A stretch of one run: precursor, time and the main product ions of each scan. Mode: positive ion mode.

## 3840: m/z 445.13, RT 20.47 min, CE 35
177.13	100
353.15	90
268.94	45
426.65	34
427.33	25
352.53	15
335.10	14
283.05	8
435.72	8
323.99	6
347.05	6
356.40	6
144.95	5
314.07	5
428.68	5
429.76	4
384.79	4
365.24	3
345.17	3
381.68	3

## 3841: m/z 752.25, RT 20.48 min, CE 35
559.99	100
559.16	61
734.34	58
324.19	58
687.82	53
542.00	49
323.11	45
505.05	37
720.07	33
738.52	29
371.15	27
332.23	26
328.63	25
718.11	25
576.02	24
737.28	24
637.47	22
686.40	22
558.15	21
436.54	21
589.13	21
575.11	20

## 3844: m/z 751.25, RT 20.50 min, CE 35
559.06	100
311.24	59
540.90	49
325.22	49
733.14	42
455.06	34
341.11	30
735.94	27
390.67	26
557.31	24
707.27	24
323.22	24
677.64	22
522.97	21
590.22	18
519.52	17
472.09	17
409.19	17
495.28	15
404.27	14
539.01	14
619.15	14

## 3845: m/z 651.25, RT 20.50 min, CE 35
619.21	100
457.16	86
633.22	80
636.84	70
443.04	28
607.36	21
489.00	19
399.09	16
474.91	16
542.82	15
277.09	14
439.33	12
571.14	11
371.23	11
424.98	10
565.57	10
503.03	9
487.14	9
505.34	9
209.24	9
575.23	8
570.36	8

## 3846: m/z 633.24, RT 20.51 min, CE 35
209.24	100
615.05	27
592.91	12
576.44	12
619.90	11
507.38	11
620.87	11
457.13	10
191.28	9
410.22	8
484.56	8
501.20	7
438.79	6
542.97	6
591.55	6
349.14	5
479.15	5
545.68	5
327.41	4
618.41	4
573.14	4
589.64	4

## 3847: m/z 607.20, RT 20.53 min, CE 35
395.17	100
363.22	9
575.24	4

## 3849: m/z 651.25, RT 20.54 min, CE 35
633.23	100
457.14	95
619.24	69
637.65	65
638.77	56
607.01	52
635.18	39
615.10	28
630.15	25
535.99	24
603.95	23
475.09	21
563.61	20
489.00	16
344.03	16
387.28	13
437.41	13
575.33	12
226.92	12
399.14	12
342.47	11
512.49	11

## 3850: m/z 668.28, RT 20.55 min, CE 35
632.89	100
650.24	57
209.23	42
231.04	35
424.68	34
443.03	21
407.01	20
439.20	20
389.33	20
510.13	18
651.50	17
456.94	15
191.26	14
563.68	13
535.44	11
623.47	10
539.14	10
514.92	7
352.92	7
627.43	7
302.92	6
378.95	6

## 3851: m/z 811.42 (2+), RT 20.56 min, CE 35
736.76	100
680.21	47
737.45	29
1165.55	24
681.01	19
788.26	15
666.24	15
793.54	14
722.88	11
1222.64	8
1164.55	8
1066.48	8
727.99	6
667.02	5
1166.55	5
723.50	4
789.06	4
1221.54	4
995.36	3
1065.44	3

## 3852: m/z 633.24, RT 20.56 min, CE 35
209.23	100
616.90	26
615.17	23
544.29	23
597.81	16
597.02	15
611.07	13
605.29	12
440.36	9
551.56	8
284.14	8
620.83	8
535.13	7
434.99	7
590.77	7
484.43	7
553.31	6
506.84	6
570.69	6
614.47	6
248.18	5
476.98	5

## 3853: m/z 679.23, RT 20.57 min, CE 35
372.06	100
248.18	24
549.86	22
604.12	9
661.09	6

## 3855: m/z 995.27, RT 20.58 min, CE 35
935.46	100
697.02	49
983.72	37
915.55	34
665.21	25
911.71	24
912.77	21
919.31	20
763.28	19
847.21	18
528.21	16
396.63	14
671.29	12
818.00	12
814.11	9
855.31	6
472.47	6
557.29	6
647.23	5

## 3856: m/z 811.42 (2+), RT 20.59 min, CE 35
736.74	100
680.19	55
737.42	22
788.27	18
666.18	17
1165.50	16
722.77	14
793.55	14
680.94	13
1164.53	11
1066.44	8
1222.56	7
1065.44	7
728.12	7
788.93	6
723.48	4
1166.54	4
666.84	4
995.37	4
1221.56	4
1223.52	3
801.88	3

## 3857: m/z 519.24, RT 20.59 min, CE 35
343.26	100
501.00	49
325.22	37
352.47	25
251.08	18
353.13	15
422.10	15
437.67	14
333.37	12
483.05	12
269.24	9
307.34	8
334.28	8
215.08	8
421.02	7
442.44	7
509.75	7
289.29	6
381.95	5
439.05	5
465.37	5
445.13	5

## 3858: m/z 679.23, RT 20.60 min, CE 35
372.06	100
550.00	25
248.08	23
604.08	12
661.28	6

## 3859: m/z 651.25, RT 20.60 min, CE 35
633.26	100
342.08	44
627.54	23
623.73	19
521.91	17
620.13	15
343.17	14
596.75	13
457.06	13
399.19	11
550.21	10
331.45	10
507.37	10
536.11	10
218.46	9
633.87	9
441.16	8
489.06	8
189.31	7
314.83	7
436.12	7
383.13	7

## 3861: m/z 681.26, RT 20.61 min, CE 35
372.07	100
551.77	61
374.21	61
373.17	45
249.26	25
248.12	22
550.87	18
524.10	14
606.24	10
605.27	8
505.49	7
666.89	6
257.11	6
309.27	5
507.39	5
498.99	5
236.36	5
354.92	5
404.26	4
552.41	4
324.17	4
487.31	4

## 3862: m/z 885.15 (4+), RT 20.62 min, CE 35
1130.84	100
849.58	49
1136.11	48
1137.40	41
1128.54	34
1131.79	31
856.46	30
1091.91	30
1127.33	30
1141.96	29
1109.58	29
1121.74	28
1071.85	28
1124.86	27
866.05	27
1147.55	26
1097.94	22
1060.22	22
869.52	20
1086.26	20
1093.65	19
1142.72	18

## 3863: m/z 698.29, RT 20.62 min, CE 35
518.62	100
343.08	38
501.20	28
325.20	25
680.31	20
522.22	12
662.33	9
342.22	8
426.63	8
427.32	8
566.58	7
251.01	7
483.25	7
424.59	6
689.39	6
205.28	6
682.89	5
565.52	5
687.44	5
668.45	5
616.94	5
540.81	5

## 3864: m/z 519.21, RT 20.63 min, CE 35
343.14	100
325.10	75
501.21	54
251.14	28
483.14	13
233.04	12
367.29	11
500.60	8
437.61	7
307.18	6
465.33	5
215.17	5
289.38	5
269.17	4
352.07	4
191.12	4
279.18	4
429.31	3
209.24	3
205.13	3

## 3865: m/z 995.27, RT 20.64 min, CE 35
977.38	100
973.45	53
747.30	44
607.31	38
932.23	28
570.32	18
769.47	12
900.84	10

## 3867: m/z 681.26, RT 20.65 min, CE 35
371.99	100
374.13	52
373.04	31
551.90	31
248.21	21
663.38	18
606.18	14
249.16	13
664.41	10
550.64	8
250.29	7
308.06	5
665.19	5
519.38	5
667.55	4
505.12	4
644.79	3
567.98	3
205.21	3
637.14	3
656.44	3

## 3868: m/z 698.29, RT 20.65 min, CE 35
518.87	100
501.08	46
342.74	43
518.20	43
325.17	34
483.08	12
663.02	10
620.18	6
233.06	6
250.97	6
409.17	5
680.09	5
666.14	5
377.18	4
517.01	4
536.23	4
383.02	4
358.33	4
427.18	4
521.92	3

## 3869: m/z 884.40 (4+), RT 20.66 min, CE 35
1130.75	100
1141.81	71
1136.06	63
1071.64	45
1128.05	43
869.02	40
1109.02	38
1029.16	37
1119.02	37
1108.14	36
866.59	35
857.03	33
1121.55	33
1097.17	33
851.30	33
1091.48	32
1111.29	29
1053.81	29
852.55	28
1131.50	27
1136.94	27
1095.44	27

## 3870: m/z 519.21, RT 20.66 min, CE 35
343.20	100
325.17	62
501.07	36
251.03	23
483.20	19
307.26	12
367.19	9
233.13	8
215.26	6
205.13	5
269.25	4
465.04	4
421.29	3
209.26	3

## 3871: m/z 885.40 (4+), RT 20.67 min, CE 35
1130.99	100
1142.29	73
1137.37	47
869.56	46
1136.58	44
1072.08	43
1098.84	41
1131.76	38
1124.88	37
1147.74	35
1092.32	32
1127.47	32
1109.53	30
1128.32	29
856.85	29
850.00	28
1066.02	28
1102.01	27
866.73	26
1125.78	26
1090.02	25
1121.66	24

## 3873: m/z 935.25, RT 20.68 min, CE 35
917.31	100
593.49	74
922.28	42
811.61	40
905.35	16
755.25	14
677.35	13
869.18	12
651.18	10
855.63	8

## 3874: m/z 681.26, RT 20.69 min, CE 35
372.06	100
373.18	54
374.06	52
551.59	43
248.18	31
606.22	18
663.23	12
552.25	10
549.89	7
624.65	6
514.92	6
249.18	6
448.60	5
514.07	5
563.75	5
433.14	5
666.49	5
250.17	4
600.22	4
488.02	4
505.70	4
623.61	4

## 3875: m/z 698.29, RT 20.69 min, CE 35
518.70	100
325.18	34
343.11	30
501.09	29
251.17	9
680.10	7
307.38	5
413.55	5
517.44	4
342.35	4
663.61	4
233.11	3

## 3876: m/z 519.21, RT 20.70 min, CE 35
343.23	100
325.16	56
501.17	36
251.23	18
483.14	11
307.16	9
233.02	8
367.23	8
344.31	7
205.26	5
215.14	4
191.33	4
438.16	4
269.13	4
391.01	4
500.09	4
416.91	4
207.32	4
372.89	3
437.28	3
271.34	3

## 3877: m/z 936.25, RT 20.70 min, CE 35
773.70	100
732.07	65
828.21	49
918.35	34
640.99	31
674.21	28
466.44	27
333.22	23
917.64	20
331.96	19
439.27	14
739.18	14
424.96	12
285.95	12
512.54	12
434.34	10
348.90	9
612.49	9
904.11	6
376.33	6
832.33	6

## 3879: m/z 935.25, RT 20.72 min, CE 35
919.66	100
917.28	85
687.00	73
627.21	71
755.30	68
332.81	63
441.17	42
465.17	39
345.10	26
588.13	24
741.31	23
890.57	12
309.46	9

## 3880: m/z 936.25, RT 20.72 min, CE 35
911.85	100
786.18	76
698.32	59
774.31	57
600.92	47
858.37	42
813.30	42
756.16	35
804.22	34
333.05	34
876.57	31
870.46	30
440.58	27
464.87	27
514.81	22
784.32	22
466.12	19
628.01	19
792.43	18
434.59	18
411.90	13
376.24	13

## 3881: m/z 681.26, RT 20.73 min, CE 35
372.13	100
374.17	60
551.66	37
248.15	34
373.22	30
487.47	28
663.08	21
249.54	8
514.51	6
614.85	6
605.62	6
606.34	6
592.73	6
515.31	5
333.19	5
552.40	4
324.50	4
549.92	4
599.15	4
623.20	4
566.89	3
417.24	3

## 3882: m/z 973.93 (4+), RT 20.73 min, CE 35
958.43	100
1250.18	83
1255.16	76
937.21	68
1249.05	53
1243.23	52
1244.03	46
1118.96	42
1211.44	39
941.96	38
1216.83	37
960.96	34
1173.57	30
906.38	29
1195.53	29
926.41	28
1202.50	27
1237.85	26
1206.57	25
1217.56	24
1212.43	24
945.95	23

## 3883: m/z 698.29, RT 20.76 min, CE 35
518.77	100
501.18	46
325.05	17
517.83	16
342.71	14
343.39	13
680.19	12
483.08	10
616.63	7
652.44	7
527.00	5
569.58	5
233.26	5
663.21	5
662.34	5
251.13	4
666.44	4
460.98	4
681.52	3

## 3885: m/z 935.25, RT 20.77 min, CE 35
908.59	100
309.14	45
502.82	39
333.29	36
399.29	30
441.21	22
627.14	20
729.33	20
548.87	19
759.60	17
375.34	15
332.06	14
318.26	12
725.13	12
345.27	11
378.18	10
465.50	8
687.31	7

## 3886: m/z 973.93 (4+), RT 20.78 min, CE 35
1250.13	100
1244.17	84
958.43	82
1217.74	55
913.45	52
1215.55	46
1249.22	46
953.86	46
1256.03	45
1199.93	43
1254.90	39
941.40	39
1167.43	36
956.47	36
1260.53	32
934.68	29
1212.46	26
955.44	25
1161.11	25
1179.75	24
1237.57	24
1130.51	23

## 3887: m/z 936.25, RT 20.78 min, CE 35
920.24	100
376.21	35
493.29	34
814.99	32
673.99	29
710.41	29
901.13	27
703.20	22
909.71	21
866.22	20
310.38	19
917.97	18
466.31	14
861.06	13
579.64	11
857.41	11
756.82	11
334.28	9
494.85	7
750.46	7
549.59	5

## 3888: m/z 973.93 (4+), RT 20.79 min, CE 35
958.07	100
955.85	99
1217.04	89
941.42	77
1237.48	71
1243.52	59
936.90	52
1168.45	50
953.82	49
1118.20	48
1249.84	45
923.87	43
1254.53	42
1247.03	40
912.68	39
903.65	39
950.37	38
1214.59	36
1199.84	35
1248.32	35
1179.18	34
1123.60	32

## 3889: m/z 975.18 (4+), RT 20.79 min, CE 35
959.06	100
1244.57	59
1250.94	54
1255.87	39
956.47	36
1180.14	33
954.45	29
941.94	27
1235.41	26
1238.54	25
938.30	22
1254.97	21
961.35	20
1249.65	19
1200.43	19
929.57	19
1256.71	18
1211.26	18
1119.17	17
937.36	17
1218.41	17
1217.79	16

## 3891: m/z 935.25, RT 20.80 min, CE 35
352.35	100
751.52	69
622.54	68
694.36	64
658.99	61
917.58	52
375.11	52
844.95	50
686.84	31
732.86	29
576.35	25
683.00	22
443.15	20
693.23	16
903.07	15

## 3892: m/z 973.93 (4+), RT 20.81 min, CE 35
1249.12	100
1244.08	77
958.30	76
1250.02	75
1217.58	66
913.49	53
937.16	38
941.31	32
1210.94	30
1182.19	29
1254.79	27
1184.85	26
1195.25	25
1206.16	23
953.97	23
1199.96	22
950.77	22
1118.33	21
889.18	20
1238.13	20
1212.74	19
925.44	19

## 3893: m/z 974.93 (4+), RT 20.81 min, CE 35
958.79	100
1250.54	74
941.82	52
1255.55	51
1249.50	47
1244.21	43
956.97	36
961.27	36
954.42	35
1200.33	34
1244.96	34
1217.94	32
1261.15	30
1179.46	28
913.85	26
1185.62	23
956.20	20
951.26	20
1234.92	20
945.52	19
942.57	19
1167.68	16

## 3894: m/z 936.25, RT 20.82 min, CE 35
780.53	100
919.04	38
807.76	32
742.16	31
918.19	25
887.72	24
556.40	22
707.13	19
578.67	18
616.52	14
317.99	13
600.29	13
464.99	12
375.33	12
718.58	10
856.34	9
334.11	9
899.97	4

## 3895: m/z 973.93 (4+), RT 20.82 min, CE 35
958.05	100
1243.97	68
928.80	64
641.07	60
941.65	42
945.43	41
1179.23	40
1228.44	39
1254.87	37
940.84	33
938.98	31
1182.64	30
958.78	30
1220.01	28
1184.34	28
956.11	28
1167.82	27
1231.95	26
1240.54	26
1224.01	25
1249.07	25
900.50	25

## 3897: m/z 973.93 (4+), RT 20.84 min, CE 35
958.35	100
1255.14	75
1249.12	71
1250.03	70
1179.40	69
956.25	52
1244.58	50
1255.99	49
1243.86	46
1217.22	43
1200.13	41
1250.71	39
941.53	34
1118.60	33
932.84	32
937.36	30
1211.99	28
950.63	28
1238.24	25
1228.54	24
953.89	24
1194.17	23

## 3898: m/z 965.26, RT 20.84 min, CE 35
879.04	100
924.25	95
916.91	84
785.12	73
789.04	46
799.53	40
436.40	35
705.26	27
608.19	10

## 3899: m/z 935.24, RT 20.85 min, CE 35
848.67	100
895.07	36
820.94	26
482.00	22
628.15	18
882.57	13
450.90	12
905.61	11
916.89	10
490.87	10
859.08	10
694.66	9
472.36	8
356.34	8
537.50	7
541.23	6
917.70	6
652.42	6
773.41	5

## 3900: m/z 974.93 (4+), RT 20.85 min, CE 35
958.65	100
1250.73	58
1255.40	54
1244.13	52
1249.34	47
961.21	34
1238.72	32
913.70	29
957.02	26
1211.75	25
942.26	23
1179.96	23
934.92	22
937.73	22
1199.93	21
1250.04	21
1260.10	20
1200.72	19
954.59	19
952.12	18
1256.42	18
1244.91	17

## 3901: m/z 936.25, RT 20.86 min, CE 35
774.58	100
904.19	80
470.50	77
619.90	65
732.55	31
548.17	28
593.64	18
509.31	16
918.65	12
469.64	8

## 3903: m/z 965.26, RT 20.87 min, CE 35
791.38	100
770.32	89
338.79	66
596.10	55
871.81	48
471.46	45
921.24	41
541.25	41
756.27	40
731.33	36
771.82	30
803.23	27
723.39	24
929.60	23
789.06	20
882.32	13
589.63	13
339.44	12
947.47	8
911.98	7

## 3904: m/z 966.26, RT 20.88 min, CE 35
945.55	100
786.15	68
934.37	51
768.50	42
813.08	42
845.07	40
659.43	38
832.47	34
916.43	28
801.61	23
787.07	15
674.14	13
922.21	10
952.77	7
790.73	7
948.23	6
775.62	5

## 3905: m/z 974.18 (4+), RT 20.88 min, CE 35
1249.94	100
958.23	78
937.23	71
1254.93	68
1243.99	49
1217.87	34
1211.61	33
932.84	31
1238.29	30
956.59	28
953.22	26
1244.93	26
904.48	26
1259.93	25
1195.59	25
913.13	22
1118.50	21
941.58	19
888.16	19
1243.25	19
1210.83	18
960.90	18

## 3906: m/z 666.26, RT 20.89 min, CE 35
630.35	100
225.15	99
648.12	99
472.58	79
336.54	67
310.16	50
634.22	50
551.86	50
424.90	50
485.09	42
375.15	39
455.43	38
628.77	34
479.19	34
627.23	33
497.36	31
388.77	31
490.22	31
572.37	30
649.37	26
487.32	26
271.03	26

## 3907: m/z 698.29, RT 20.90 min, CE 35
536.21	100
518.64	99
679.67	86
501.15	78
680.28	55
608.46	47
457.18	44
486.20	43
325.00	42
342.59	38
355.28	34
618.49	29
681.09	26
552.13	21
334.09	21
504.90	19
596.06	18
481.22	17
465.83	16
305.09	16
647.13	16
508.31	15

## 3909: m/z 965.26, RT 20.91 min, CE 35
888.08	100
932.88	72
948.08	55
695.38	54
651.01	52
429.19	52
802.82	49
832.74	34
465.00	34
625.92	21
383.11	18
331.99	14

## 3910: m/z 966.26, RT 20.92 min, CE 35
922.84	100
947.86	68
339.55	59
933.99	53
891.36	51
948.80	50
467.18	47
911.72	43
391.61	37
720.13	26
790.40	25
789.32	23
810.03	22
776.26	17
755.13	15
599.61	14

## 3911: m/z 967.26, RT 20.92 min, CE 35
719.97	100
330.31	86
466.93	73
949.44	70
740.52	69
782.58	60
496.41	57
935.50	52
950.15	44
718.35	25
509.35	23
717.45	16

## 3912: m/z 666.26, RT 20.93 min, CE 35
630.13	100
648.19	88
406.58	41
424.59	36
502.73	34
629.03	31
600.15	30
225.19	22
540.70	21
468.50	19
496.70	19
472.83	18
239.29	16
566.03	16
500.46	15
628.26	13
446.42	13
248.86	13
591.36	13
577.36	13
327.46	12
486.00	12

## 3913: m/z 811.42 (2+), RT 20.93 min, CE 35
736.88	100
680.19	39
666.43	13
1165.50	12
788.29	11
722.78	10
680.97	10
1164.51	8
1066.46	7
789.06	6
793.95	6
728.10	6
1222.58	5
793.21	4
665.78	4
1065.52	4
723.40	4
1221.61	4
801.79	3

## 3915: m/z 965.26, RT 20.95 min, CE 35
922.09	100
789.35	53
465.15	47
753.48	40
729.34	31
627.48	30
457.48	29
625.32	28
883.04	25
653.65	15
664.28	9
596.32	7

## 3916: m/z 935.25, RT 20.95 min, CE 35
856.14	100
868.35	55
916.97	47
833.44	31
902.55	30
872.74	28
465.01	28
767.37	18
333.26	15
850.61	13
393.45	12
759.03	11
772.96	11
899.68	10
579.37	9
509.33	6

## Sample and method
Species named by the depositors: Spinacia oleracea
Mass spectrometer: LTQ-FT (Thermo Fisher Scientific)
This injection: organism: Spinacia oleracea; tissue: leaf; cultivar: Kurohaminstarland
Data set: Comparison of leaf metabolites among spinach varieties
